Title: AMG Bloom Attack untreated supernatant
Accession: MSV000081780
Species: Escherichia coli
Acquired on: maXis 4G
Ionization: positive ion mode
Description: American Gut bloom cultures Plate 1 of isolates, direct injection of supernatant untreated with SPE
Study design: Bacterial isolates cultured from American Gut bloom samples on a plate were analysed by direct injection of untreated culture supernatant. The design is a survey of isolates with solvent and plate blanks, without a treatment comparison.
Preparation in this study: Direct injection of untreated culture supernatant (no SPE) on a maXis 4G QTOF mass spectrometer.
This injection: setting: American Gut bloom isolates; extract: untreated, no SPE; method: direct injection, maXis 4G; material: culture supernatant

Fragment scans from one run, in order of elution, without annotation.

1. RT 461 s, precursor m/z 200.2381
200.240 100; 184.058 8; 153.953 8; 140.951 8; 119.061 7; 132.942 6; 164.924 5; 138.076 5; 141.101 5

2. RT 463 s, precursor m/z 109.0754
109.076 100; 87.999 13; 96.993 9; 97.008 6

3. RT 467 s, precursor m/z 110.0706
110.071 100; 88.003 16; 97.008 15; 82.063 8

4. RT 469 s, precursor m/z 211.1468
211.143 100; 86.096 24; 150.068 21; 168.084 13; 177.152 12; 97.083 11; 98.047 11; 153.103 11; 114.092 10; 168.965 10; 138.130 10; 166.126 10; 127.087 9; 184.088 9

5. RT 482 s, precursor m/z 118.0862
118.087 100; 76.037 11

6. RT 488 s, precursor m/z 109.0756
109.076 100; 99.508 17

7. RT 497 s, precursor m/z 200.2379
200.240 100; 122.067 9; 118.065 7

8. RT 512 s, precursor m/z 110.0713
110.069 100; 106.012 28; 105.014 9; 97.008 9; 91.010 7; 94.066 5

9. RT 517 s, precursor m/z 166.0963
166.097 100; 124.087 81; 120.080 36; 125.075 8; 148.082 7; 121.083 5; 124.060 4; 83.058 4

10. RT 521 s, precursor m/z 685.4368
685.437 100; 549.491 13; 547.463 9; 665.459 7; 327.079 4; 120.966 4; 243.136 4; 548.460 4; 121.100 3; 150.055 3; 440.200 3; 186.131 3; 190.096 3; 149.083 2; 137.133 2; 230.086 2; 682.576 2; 203.067 2; 123.119 2; 219.203 2; 583.393 2; 464.360 2

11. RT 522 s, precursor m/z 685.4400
685.439 100; 549.492 16; 547.481 4; 230.116 3; 665.468 3; 496.280 3; 609.408 3; 497.276 3; 548.472 3; 282.279 3; 496.253 3; 664.472 2; 95.085 2; 666.485 2; 81.074 2; 85.103 2; 123.125 2; 643.392 2; 283.299 1; 280.207 1; 186.124 1; 551.509 1

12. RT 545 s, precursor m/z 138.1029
138.101 100; 95.062 15; 121.072 9; 122.071 9; 119.061 8; 98.073 6
